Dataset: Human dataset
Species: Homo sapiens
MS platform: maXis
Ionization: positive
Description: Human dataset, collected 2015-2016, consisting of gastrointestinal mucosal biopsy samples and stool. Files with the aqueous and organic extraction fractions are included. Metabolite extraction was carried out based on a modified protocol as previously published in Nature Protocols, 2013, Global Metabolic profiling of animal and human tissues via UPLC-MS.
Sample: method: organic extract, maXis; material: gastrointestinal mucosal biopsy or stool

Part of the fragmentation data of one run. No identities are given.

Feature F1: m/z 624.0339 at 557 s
Ion m/z | Relative intensity
---: | ---:
290.925 | 11
331.953 | 17
351.960 | 15
393.971 | 32
395.966 | 11
413.974 | 25
415.971 | 17
455.987 | 25
457.981 | 11
475.994 | 31
477.989 | 57
540.004 | 130
541.007 | 24
558.015 | 41
622.028 | 999
624.032 | 23

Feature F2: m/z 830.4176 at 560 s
Ion m/z | Relative intensity
---: | ---:
69.952 | 71
109.098 | 63
121.099 | 136
124.999 | 116
129.101 | 67
135.120 | 80
151.151 | 69
184.073 | 699
185.077 | 128
217.162 | 123
220.071 | 64
327.296 | 89
361.279 | 149
369.349 | 77
396.191 | 65
494.203 | 69
578.242 | 68
591.259 | 80
592.280 | 64
593.263 | 80
647.594 | 85
688.631 | 105
689.643 | 73
747.046 | 113
794.526 | 70
812.413 | 84
813.411 | 88
830.417 | 999

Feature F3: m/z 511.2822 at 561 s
Ion m/z | Relative intensity
---: | ---:
142.937 | 999
143.082 | 109
144.935 | 295
159.117 | 100
167.147 | 94
173.091 | 121
175.017 | 96
184.071 | 98
187.047 | 103
191.103 | 113
201.163 | 96
209.120 | 157
219.175 | 94
227.145 | 100
239.268 | 113
257.089 | 119
292.095 | 105
300.839 | 96
309.985 | 119
341.004 | 121
362.252 | 113
369.204 | 122
396.219 | 107
427.427 | 117
441.012 | 172
460.227 | 111
469.346 | 115
490.289 | 109

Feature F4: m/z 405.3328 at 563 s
Ion m/z | Relative intensity
---: | ---:
104.106 | 55
107.088 | 62
113.053 | 57
118.960 | 57
119.957 | 59
124.999 | 96
131.046 | 67
135.119 | 56
140.929 | 58
161.132 | 58
161.162 | 69
171.138 | 58
181.084 | 60
184.073 | 999
184.116 | 62
221.905 | 66
245.157 | 60
257.222 | 60
264.268 | 471
265.277 | 89
270.283 | 56
294.082 | 60
321.212 | 95
347.173 | 56
348.162 | 56
357.223 | 56
360.320 | 82
405.333 | 249

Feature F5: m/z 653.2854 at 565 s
Ion m/z | Relative intensity
---: | ---:
121.068 | 141
142.938 | 152
149.094 | 195
164.918 | 204
184.070 | 473
199.909 | 195
201.916 | 235
205.155 | 486
260.949 | 150
261.067 | 143
264.840 | 240
335.220 | 143
337.018 | 311
353.013 | 490
354.027 | 161
371.026 | 141
393.076 | 385
409.076 | 273
440.687 | 157
449.268 | 152
476.289 | 148
485.099 | 291
486.101 | 164
541.163 | 513
542.164 | 374
597.222 | 999
598.231 | 392
653.283 | 325

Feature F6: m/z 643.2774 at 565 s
Ion m/z | Relative intensity
---: | ---:
97.117 | 42
108.040 | 34
109.101 | 37
111.086 | 34
112.962 | 61
115.962 | 75
121.028 | 36
164.941 | 35
184.076 | 43
195.917 | 124
213.926 | 175
231.934 | 142
236.945 | 127
238.943 | 37
264.264 | 52
351.231 | 34
361.754 | 37
377.289 | 36
397.233 | 37
406.746 | 36
412.769 | 35
412.882 | 35
425.273 | 73
439.999 | 38
453.256 | 36
454.275 | 52
474.312 | 40
643.279 | 999

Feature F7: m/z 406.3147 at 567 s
Ion m/z | Relative intensity
---: | ---:
66.022 | 45
95.067 | 47
98.981 | 56
109.094 | 46
124.997 | 150
133.968 | 40
181.078 | 37
184.067 | 999
185.068 | 99
191.171 | 37
194.938 | 45
195.040 | 38
196.133 | 46
211.037 | 44
215.070 | 40
254.226 | 41
262.166 | 41
264.259 | 509
264.301 | 44
265.262 | 107
322.160 | 50
322.915 | 39
342.183 | 64
350.368 | 47
353.232 | 43
360.310 | 237
403.019 | 38
406.317 | 107

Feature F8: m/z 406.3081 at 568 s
Ion m/z | Relative intensity
---: | ---:
82.050 | 43
95.081 | 39
98.979 | 33
105.029 | 43
124.994 | 140
130.996 | 39
139.986 | 41
149.977 | 34
153.003 | 40
157.006 | 34
158.990 | 33
166.058 | 36
184.063 | 999
185.067 | 121
186.074 | 34
195.040 | 36
199.014 | 34
205.033 | 39
228.934 | 36
262.004 | 39
262.242 | 52
264.254 | 873
265.255 | 121
266.261 | 36
323.217 | 39
360.305 | 119
368.364 | 63
406.305 | 54

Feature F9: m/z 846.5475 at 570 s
Ion m/z | Relative intensity
---: | ---:
95.077 | 118
130.041 | 83
135.101 | 139
135.122 | 87
155.001 | 80
184.059 | 999
185.060 | 124
227.116 | 98
229.080 | 80
249.972 | 77
321.294 | 87
339.261 | 121
352.256 | 170
353.258 | 134
367.427 | 81
374.075 | 77
397.329 | 142
398.342 | 81
415.238 | 80
621.266 | 94
643.229 | 86
658.544 | 113
659.540 | 169
660.542 | 169
661.556 | 959
662.562 | 764
663.564 | 146
664.574 | 79

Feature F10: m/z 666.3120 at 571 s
Ion m/z | Relative intensity
---: | ---:
161.084 | 70
184.058 | 177
219.976 | 73
220.126 | 77
256.918 | 71
265.255 | 71
279.089 | 67
303.846 | 62
310.130 | 77
311.133 | 61
321.185 | 59
327.175 | 72
340.145 | 77
363.252 | 70
383.168 | 60
413.280 | 65
423.145 | 68
433.111 | 65
465.810 | 62
520.206 | 67
565.194 | 78
566.198 | 61
606.222 | 69
621.258 | 999
621.904 | 68
621.975 | 191
622.261 | 564
623.258 | 111

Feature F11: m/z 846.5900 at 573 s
Ion m/z | Relative intensity
---: | ---:
95.082 | 127
97.098 | 49
109.095 | 57
123.111 | 67
125.129 | 53
127.139 | 54
184.067 | 759
185.071 | 77
194.996 | 59
226.930 | 48
247.232 | 64
265.243 | 132
290.229 | 75
340.279 | 66
352.268 | 66
353.280 | 51
366.344 | 50
369.338 | 72
397.348 | 138
477.307 | 50
580.833 | 61
586.297 | 49
590.980 | 49
659.571 | 67
661.585 | 999
661.752 | 51
662.592 | 444
663.599 | 109

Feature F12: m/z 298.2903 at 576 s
Ion m/z | Relative intensity
---: | ---:
98.009 | 30
102.085 | 79
105.062 | 21
109.108 | 27
115.955 | 24
116.100 | 101
130.111 | 24
137.125 | 24
140.988 | 26
144.127 | 32
156.878 | 36
159.089 | 21
160.076 | 26
172.957 | 23
173.124 | 22
179.107 | 33
189.158 | 25
195.857 | 28
201.040 | 26
210.872 | 22
213.097 | 23
215.879 | 26
216.871 | 32
228.224 | 51
257.233 | 22
279.173 | 24
280.280 | 37
298.290 | 999

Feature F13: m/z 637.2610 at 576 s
Ion m/z | Relative intensity
---: | ---:
87.032 | 28
121.097 | 26
147.107 | 118
161.119 | 37
163.003 | 39
179.024 | 27
189.150 | 66
234.035 | 26
239.027 | 66
295.091 | 61
337.001 | 328
338.000 | 36
347.080 | 29
392.415 | 29
393.061 | 387
394.067 | 84
396.066 | 27
450.129 | 35
463.366 | 30
469.087 | 102
470.095 | 60
523.551 | 28
525.144 | 403
526.147 | 113
581.203 | 999
582.207 | 349
583.213 | 94
637.260 | 363

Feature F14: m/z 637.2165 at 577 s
Ion m/z | Relative intensity
---: | ---:
133.083 | 12
141.050 | 15
147.097 | 75
162.992 | 15
174.992 | 11
189.136 | 16
227.016 | 17
239.013 | 63
260.953 | 13
295.067 | 26
336.976 | 325
337.979 | 37
338.982 | 11
393.031 | 379
394.035 | 71
449.085 | 15
469.051 | 82
470.053 | 14
525.106 | 396
526.108 | 108
527.112 | 23
581.161 | 999
582.164 | 270
583.165 | 68
637.216 | 307

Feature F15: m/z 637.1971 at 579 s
Ion m/z | Relative intensity
---: | ---:
147.092 | 80
148.095 | 12
162.987 | 14
189.130 | 17
227.007 | 13
239.005 | 58
260.947 | 12
283.058 | 10
295.058 | 25
336.966 | 380
337.968 | 38
393.018 | 394
394.020 | 55
449.070 | 11
469.035 | 80
470.039 | 18
525.089 | 415
526.091 | 87
527.092 | 16
581.142 | 999
582.144 | 275
583.146 | 51
637.194 | 290

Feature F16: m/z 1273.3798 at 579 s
Ion m/z | Relative intensity
---: | ---:
393.017 | 11
525.087 | 27
581.141 | 310
582.144 | 89
583.146 | 18
637.194 | 999
638.197 | 334
639.198 | 61
640.202 | 11

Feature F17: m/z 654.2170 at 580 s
Ion m/z | Relative intensity
---: | ---:
147.091 | 67
189.129 | 12
227.005 | 11
239.004 | 37
240.009 | 11
283.061 | 13
295.058 | 25
336.964 | 156
337.969 | 27
351.114 | 13
393.018 | 232
394.022 | 42
469.035 | 36
470.039 | 20
525.087 | 268
526.092 | 83
527.091 | 23
581.141 | 999
582.143 | 320
583.143 | 47
637.194 | 678
638.195 | 223
639.200 | 44

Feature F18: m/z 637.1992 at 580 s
Ion m/z | Relative intensity
---: | ---:
147.092 | 101
148.095 | 12
161.105 | 11
162.988 | 16
174.986 | 10
189.131 | 24
227.008 | 13
239.006 | 63
240.008 | 11
260.947 | 14
283.060 | 11
295.057 | 34
336.966 | 432
337.968 | 55
338.971 | 11
393.019 | 521
394.021 | 80
395.022 | 10
449.071 | 13
469.036 | 100
470.039 | 22
525.089 | 538
526.093 | 109
527.095 | 20
581.144 | 999
582.145 | 400
583.147 | 70
637.196 | 340

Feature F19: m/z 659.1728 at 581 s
Ion m/z | Relative intensity
---: | ---:
147.089 | 8
184.041 | 6
336.961 | 15
391.097 | 25
393.018 | 12
394.022 | 8
395.022 | 6
525.089 | 9
526.097 | 6
527.086 | 6
581.140 | 12
582.145 | 20
583.145 | 29
584.149 | 7
637.195 | 14
638.193 | 8
639.202 | 22
659.172 | 999

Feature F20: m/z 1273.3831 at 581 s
Ion m/z | Relative intensity
---: | ---:
393.017 | 14
525.089 | 35
581.142 | 370
582.144 | 98
583.147 | 16
637.196 | 999
638.198 | 311
639.200 | 58
640.199 | 12

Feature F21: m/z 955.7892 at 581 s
Ion m/z | Relative intensity
---: | ---:
336.965 | 31
393.017 | 66
394.022 | 13
469.036 | 12
525.089 | 100
526.091 | 30
581.141 | 660
582.145 | 195
583.145 | 46
637.195 | 999
638.197 | 365
639.199 | 79
640.201 | 11

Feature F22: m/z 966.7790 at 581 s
Ion m/z | Relative intensity
---: | ---:
147.090 | 19
336.963 | 43
393.018 | 48
469.030 | 14
525.089 | 104
526.092 | 35
579.977 | 10
581.141 | 623
582.143 | 189
583.146 | 61
637.193 | 999
638.197 | 369
639.199 | 100
640.203 | 17
643.169 | 11
659.171 | 972
660.174 | 356
661.176 | 85
662.183 | 19
677.184 | 23

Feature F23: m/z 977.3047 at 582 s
Ion m/z | Relative intensity
---: | ---:
162.051 | 19
525.108 | 17
581.163 | 74
582.165 | 28
637.217 | 172
638.225 | 94
639.223 | 11
659.197 | 999
660.199 | 426
660.522 | 11
661.200 | 82
662.209 | 10
677.205 | 19

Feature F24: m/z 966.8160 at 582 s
Ion m/z | Relative intensity
---: | ---:
134.081 | 51
186.047 | 49
207.092 | 60
209.155 | 51
236.208 | 51
242.112 | 50
264.232 | 96
274.058 | 76
317.067 | 59
332.209 | 63
336.986 | 62
394.027 | 62
464.482 | 51
525.111 | 76
526.111 | 70
581.164 | 404
582.167 | 361
583.161 | 58
637.217 | 834
638.221 | 382
639.229 | 223
643.197 | 157
645.109 | 51
659.197 | 999
659.419 | 66
660.197 | 240
661.198 | 116
927.399 | 56

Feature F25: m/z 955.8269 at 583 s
Ion m/z | Relative intensity
---: | ---:
162.058 | 123
184.049 | 122
193.066 | 90
239.042 | 111
243.174 | 93
274.061 | 122
316.221 | 98
321.202 | 309
336.968 | 144
463.784 | 95
471.227 | 128
493.432 | 111
525.106 | 288
526.106 | 106
545.072 | 93
548.786 | 89
562.329 | 92
581.160 | 713
582.173 | 211
583.169 | 142
630.517 | 93
637.218 | 999
638.221 | 491
639.219 | 223
662.316 | 90
787.700 | 95
788.593 | 100
797.184 | 92

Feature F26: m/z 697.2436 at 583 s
Ion m/z | Relative intensity
---: | ---:
123.031 | 19
147.096 | 30
148.101 | 18
184.045 | 18
239.016 | 13
307.165 | 11
336.980 | 22
391.109 | 12
393.038 | 24
469.061 | 12
525.110 | 33
525.173 | 11
526.118 | 11
549.843 | 10
581.165 | 116
582.168 | 56
583.180 | 22
637.215 | 101
638.221 | 40
639.219 | 14
659.197 | 999
659.567 | 10
660.199 | 196
677.212 | 34

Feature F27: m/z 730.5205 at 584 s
Ion m/z | Relative intensity
---: | ---:
111.070 | 67
121.094 | 67
151.132 | 71
153.114 | 71
165.083 | 80
169.140 | 70
184.060 | 379
256.001 | 79
265.230 | 76
279.252 | 93
294.294 | 138
307.277 | 155
308.274 | 110
309.281 | 79
331.167 | 70
337.249 | 208
339.265 | 999
340.273 | 99
340.330 | 78
341.275 | 146
382.141 | 75
392.262 | 182
393.269 | 104
394.270 | 91
466.291 | 95
481.055 | 71
589.514 | 187
592.529 | 110

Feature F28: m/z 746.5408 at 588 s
Ion m/z | Relative intensity
---: | ---:
95.088 | 39
107.079 | 55
110.099 | 50
143.012 | 42
165.162 | 55
176.073 | 38
184.066 | 999
185.069 | 39
186.073 | 55
194.995 | 62
247.232 | 66
265.240 | 43
267.258 | 53
270.962 | 40
308.278 | 84
339.266 | 49
341.292 | 62
413.989 | 43
426.289 | 40
444.161 | 43
481.868 | 49
603.507 | 67
604.511 | 92
605.411 | 40
605.522 | 431
606.527 | 187
607.534 | 89
610.769 | 38

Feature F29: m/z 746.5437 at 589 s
Ion m/z | Relative intensity
---: | ---:
124.993 | 39
128.080 | 48
137.126 | 48
140.116 | 54
163.156 | 41
165.155 | 43
177.046 | 49
184.066 | 999
184.108 | 71
185.069 | 43
203.041 | 44
248.234 | 52
265.243 | 56
265.271 | 39
308.282 | 57
308.342 | 43
337.244 | 41
339.273 | 58
443.124 | 45
482.329 | 40
603.509 | 119
604.515 | 151
605.525 | 331
606.533 | 190
607.541 | 84
607.605 | 46
622.006 | 50
746.547 | 49

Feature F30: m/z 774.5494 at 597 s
Ion m/z | Relative intensity
---: | ---:
151.123 | 38
151.143 | 41
184.068 | 999
185.073 | 124
219.174 | 37
247.244 | 70
264.002 | 39
290.115 | 39
292.291 | 54
295.151 | 45
327.220 | 39
338.297 | 75
339.282 | 269
340.286 | 77
340.335 | 44
341.286 | 51
394.325 | 37
464.672 | 39
464.757 | 37
591.552 | 48
592.560 | 45
597.739 | 45
633.480 | 39
633.565 | 148
634.562 | 67
635.568 | 53
756.543 | 51
772.568 | 58

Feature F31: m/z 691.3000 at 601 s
Ion m/z | Relative intensity
---: | ---:
113.060 | 57
159.975 | 57
184.067 | 260
185.070 | 57
186.072 | 65
204.082 | 57
205.034 | 57
206.789 | 83
280.260 | 56
286.175 | 79
294.930 | 56
301.144 | 57
347.287 | 56
358.991 | 72
379.222 | 55
396.900 | 61
415.147 | 56
426.302 | 54
439.136 | 84
474.195 | 58
496.142 | 68
522.272 | 54
558.188 | 59
602.005 | 55
605.493 | 60
635.224 | 91
679.377 | 55
691.301 | 999

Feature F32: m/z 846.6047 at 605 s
Ion m/z | Relative intensity
---: | ---:
109.099 | 59
111.079 | 38
111.113 | 43
121.099 | 62
125.096 | 42
125.135 | 35
149.129 | 52
168.006 | 39
184.071 | 643
185.071 | 72
247.199 | 38
247.238 | 57
265.246 | 118
291.305 | 39
338.273 | 37
339.283 | 74
352.280 | 52
353.290 | 36
397.363 | 131
398.357 | 46
477.330 | 43
658.575 | 49
659.579 | 127
660.586 | 37
661.600 | 999
662.602 | 689
663.604 | 139
664.621 | 38

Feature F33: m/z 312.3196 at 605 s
Ion m/z | Relative intensity
---: | ---:
82.071 | 79
112.082 | 57
115.961 | 97
130.063 | 88
130.122 | 97
133.853 | 91
137.129 | 77
137.964 | 89
143.082 | 74
148.080 | 64
151.148 | 66
158.148 | 74
171.024 | 60
172.086 | 161
186.992 | 88
190.112 | 57
200.191 | 80
205.052 | 63
218.865 | 68
230.140 | 61
250.121 | 63
251.209 | 57
254.148 | 59
272.256 | 70
306.859 | 72
310.159 | 55
310.301 | 106
312.321 | 999

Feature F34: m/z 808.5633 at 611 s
Ion m/z | Relative intensity
---: | ---:
107.084 | 55
123.114 | 52
135.109 | 67
146.979 | 999
164.986 | 64
184.069 | 933
207.993 | 85
265.245 | 65
337.264 | 72
361.265 | 60
603.523 | 218
604.524 | 119
605.534 | 187
606.539 | 59
625.500 | 402
626.503 | 255
626.567 | 195
627.516 | 273
627.564 | 107
628.523 | 68
665.368 | 50
749.491 | 352
750.492 | 282
750.559 | 192
751.500 | 199
751.557 | 115
752.505 | 94
808.560 | 537

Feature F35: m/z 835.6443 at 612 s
Ion m/z | Relative intensity
---: | ---:
133.118 | 88
146.979 | 530
147.084 | 88
164.994 | 93
175.141 | 124
184.070 | 999
185.074 | 133
229.145 | 96
437.212 | 89
629.522 | 95
631.544 | 88
647.580 | 188
652.583 | 643
653.526 | 300
653.581 | 445
654.530 | 140
654.600 | 272
655.537 | 118
655.604 | 179
775.706 | 129
776.576 | 528
777.529 | 225
777.581 | 376
778.587 | 622
778.759 | 116
779.541 | 95
779.589 | 126
835.645 | 458

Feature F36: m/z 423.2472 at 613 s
Ion m/z | Relative intensity
---: | ---:
116.968 | 617
142.997 | 385
153.019 | 360
155.032 | 410
156.976 | 439
158.994 | 789
160.987 | 582
167.009 | 338
169.029 | 474
170.993 | 999
173.008 | 715
174.990 | 742
176.994 | 301
179.036 | 286
181.050 | 584
184.984 | 540
185.009 | 491
187.025 | 365
189.001 | 824
195.064 | 841
199.002 | 459
199.025 | 498
203.018 | 417
209.078 | 318
215.037 | 335
341.196 | 434
359.201 | 612
377.218 | 348

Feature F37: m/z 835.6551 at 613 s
Ion m/z | Relative intensity
---: | ---:
72.929 | 129
116.962 | 141
146.979 | 287
157.106 | 135
177.159 | 129
184.071 | 999
186.065 | 127
201.155 | 145
237.056 | 131
260.165 | 131
363.285 | 157
394.389 | 131
521.972 | 131
554.699 | 131
577.506 | 157
631.570 | 202
647.581 | 222
647.630 | 190
648.599 | 174
651.526 | 123
652.528 | 147
652.597 | 383
653.596 | 188
654.606 | 268
658.648 | 135
776.583 | 396
778.597 | 192
835.651 | 377

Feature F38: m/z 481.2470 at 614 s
Ion m/z | Relative intensity
---: | ---:
123.086 | 73
134.983 | 82
155.012 | 84
155.039 | 97
158.989 | 88
165.064 | 75
168.909 | 75
169.012 | 80
177.977 | 76
189.018 | 75
235.045 | 88
253.038 | 83
253.905 | 76
255.002 | 75
275.086 | 173
333.155 | 73
339.201 | 77
341.225 | 76
341.306 | 76
365.273 | 80
381.256 | 84
387.077 | 86
410.087 | 87
418.255 | 73
425.180 | 104
437.338 | 76
447.326 | 88
481.247 | 999

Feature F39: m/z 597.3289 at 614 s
Ion m/z | Relative intensity
---: | ---:
104.108 | 57
123.113 | 59
147.087 | 56
174.100 | 61
184.076 | 149
184.100 | 74
186.026 | 57
235.129 | 58
253.067 | 64
264.265 | 82
293.184 | 70
294.152 | 65
300.681 | 72
309.129 | 144
314.767 | 63
328.329 | 63
337.137 | 62
361.156 | 60
406.765 | 60
427.304 | 65
436.815 | 77
491.407 | 61
536.353 | 61
541.265 | 77
555.286 | 94
582.220 | 69
595.360 | 161
597.330 | 999

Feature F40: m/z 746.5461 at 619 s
Ion m/z | Relative intensity
---: | ---:
97.099 | 23
104.102 | 22
124.996 | 38
177.115 | 21
179.116 | 21
181.073 | 22
184.067 | 999
185.068 | 59
186.073 | 30
265.246 | 29
266.246 | 43
267.267 | 26
294.325 | 21
308.283 | 31
309.302 | 27
310.302 | 34
334.659 | 22
337.259 | 27
339.276 | 42
341.294 | 38
511.235 | 22
587.450 | 20
603.509 | 59
604.517 | 47
605.530 | 284
606.530 | 171
607.541 | 39
664.018 | 25

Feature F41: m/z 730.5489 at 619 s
Ion m/z | Relative intensity
---: | ---:
97.103 | 71
121.097 | 103
125.091 | 69
135.114 | 110
184.068 | 662
247.235 | 85
262.212 | 98
263.178 | 82
265.250 | 170
283.166 | 79
294.300 | 114
307.285 | 200
308.284 | 88
335.240 | 104
337.269 | 113
338.270 | 72
339.277 | 999
340.281 | 381
341.290 | 97
367.302 | 86
374.155 | 101
392.276 | 150
393.280 | 114
477.927 | 71
515.880 | 75
566.992 | 73
591.550 | 200
730.540 | 73

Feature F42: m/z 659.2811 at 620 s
Ion m/z | Relative intensity
---: | ---:
126.042 | 22
162.066 | 40
166.038 | 20
179.019 | 20
184.064 | 79
207.194 | 24
213.092 | 21
213.946 | 22
229.250 | 22
247.153 | 22
264.251 | 112
265.248 | 22
274.070 | 21
281.880 | 21
282.255 | 22
308.885 | 20
314.207 | 21
324.118 | 22
333.177 | 23
378.733 | 21
419.070 | 22
481.181 | 25
631.574 | 22
632.586 | 25
632.999 | 22
638.306 | 22
648.590 | 29
659.279 | 999

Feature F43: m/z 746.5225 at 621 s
Ion m/z | Relative intensity
---: | ---:
61.905 | 21
121.097 | 36
123.109 | 27
155.096 | 23
184.062 | 999
185.065 | 106
186.065 | 21
263.218 | 25
265.238 | 29
267.248 | 65
310.289 | 33
339.270 | 22
340.266 | 30
341.287 | 22
440.467 | 21
445.919 | 21
522.103 | 22
535.201 | 23
560.542 | 23
577.480 | 32
587.875 | 21
603.500 | 63
604.501 | 30
605.510 | 258
605.595 | 25
606.512 | 216
607.519 | 38
608.518 | 25

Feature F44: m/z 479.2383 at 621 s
Ion m/z | Relative intensity
---: | ---:
111.075 | 61
143.024 | 82
162.941 | 61
166.028 | 76
173.023 | 86
175.067 | 89
184.058 | 179
185.042 | 95
186.994 | 67
208.016 | 61
208.053 | 65
227.037 | 62
230.929 | 66
233.140 | 97
258.001 | 82
259.933 | 66
267.895 | 61
287.117 | 80
341.279 | 66
346.969 | 67
347.314 | 66
358.267 | 64
391.806 | 98
414.092 | 67
476.383 | 78
477.356 | 107
477.738 | 72
479.236 | 999

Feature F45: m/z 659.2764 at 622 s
Ion m/z | Relative intensity
---: | ---:
144.947 | 8
148.111 | 9
162.066 | 15
173.064 | 10
189.152 | 8
204.070 | 11
219.908 | 8
222.095 | 9
240.085 | 9
252.254 | 9
264.248 | 39
265.251 | 13
282.260 | 20
285.166 | 12
298.248 | 16
353.142 | 8
353.166 | 10
354.166 | 9
361.177 | 9
362.136 | 9
411.195 | 10
421.247 | 8
478.291 | 8
486.021 | 8
564.881 | 9
583.252 | 10
639.304 | 9
659.277 | 999

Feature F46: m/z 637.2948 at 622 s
Ion m/z | Relative intensity
---: | ---:
147.107 | 148
165.020 | 448
166.021 | 111
167.019 | 87
173.026 | 83
183.029 | 91
184.059 | 136
231.076 | 83
241.045 | 299
264.253 | 80
265.291 | 85
274.081 | 88
282.261 | 105
297.104 | 137
298.102 | 185
300.272 | 116
337.015 | 88
353.162 | 999
354.169 | 176
370.425 | 93
386.960 | 80
393.062 | 142
525.174 | 217
526.178 | 83
581.238 | 405
582.229 | 164
598.298 | 80
637.295 | 467

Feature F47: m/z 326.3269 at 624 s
Ion m/z | Relative intensity
---: | ---:
89.928 | 91
109.099 | 104
114.085 | 101
131.061 | 79
131.098 | 89
139.100 | 83
166.098 | 89
169.160 | 83
170.946 | 94
186.178 | 116
186.985 | 89
203.011 | 88
210.874 | 79
212.873 | 82
213.869 | 109
215.190 | 82
215.884 | 135
220.862 | 86
233.894 | 142
246.880 | 107
250.967 | 88
251.906 | 89
256.252 | 165
257.257 | 148
264.047 | 82
267.169 | 85
279.884 | 104
326.327 | 999

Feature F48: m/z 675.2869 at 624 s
Ion m/z | Relative intensity
---: | ---:
79.926 | 23
163.035 | 21
168.068 | 21
176.015 | 20
184.065 | 94
201.106 | 24
207.067 | 21
210.065 | 22
217.149 | 21
232.956 | 20
309.745 | 20
318.020 | 23
326.958 | 20
367.183 | 89
368.190 | 28
369.195 | 22
370.236 | 23
389.182 | 25
408.268 | 20
469.118 | 22
496.249 | 22
619.235 | 49
620.234 | 42
625.051 | 21
643.264 | 82
644.277 | 33
655.307 | 31
675.286 | 999

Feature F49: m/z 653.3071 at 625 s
Ion m/z | Relative intensity
---: | ---:
99.077 | 33
159.075 | 49
161.031 | 49
186.069 | 34
187.110 | 33
197.124 | 52
227.074 | 33
231.067 | 36
241.045 | 33
245.832 | 32
263.246 | 32
264.252 | 39
281.115 | 48
293.122 | 41
311.120 | 91
317.290 | 39
337.180 | 35
367.182 | 93
377.083 | 32
385.196 | 76
391.085 | 46
447.154 | 44
541.185 | 46
581.243 | 47
597.251 | 119
622.003 | 34
637.316 | 44
653.307 | 999

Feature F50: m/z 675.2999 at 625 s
Ion m/z | Relative intensity
---: | ---:
78.081 | 17
144.067 | 16
177.005 | 17
184.004 | 16
184.070 | 68
185.028 | 22
211.999 | 18
215.139 | 18
255.075 | 16
305.139 | 30
334.148 | 16
337.182 | 19
339.280 | 21
367.193 | 28
368.192 | 21
372.188 | 18
376.156 | 27
377.176 | 17
378.182 | 17
389.173 | 21
407.184 | 44
439.154 | 16
495.213 | 20
617.906 | 17
619.243 | 43
643.272 | 33
644.274 | 19
675.299 | 999

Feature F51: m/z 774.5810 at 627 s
Ion m/z | Relative intensity
---: | ---:
95.125 | 37
104.105 | 32
105.069 | 33
124.999 | 43
179.111 | 33
184.069 | 999
185.072 | 57
186.074 | 50
291.257 | 35
337.263 | 35
338.298 | 78
339.284 | 199
340.283 | 77
439.127 | 38
446.350 | 34
520.240 | 42
578.233 | 33
591.553 | 40
605.529 | 48
630.556 | 36
633.564 | 293
634.492 | 36
634.567 | 233
635.572 | 63
670.354 | 36
770.600 | 35
772.398 | 37
772.605 | 38
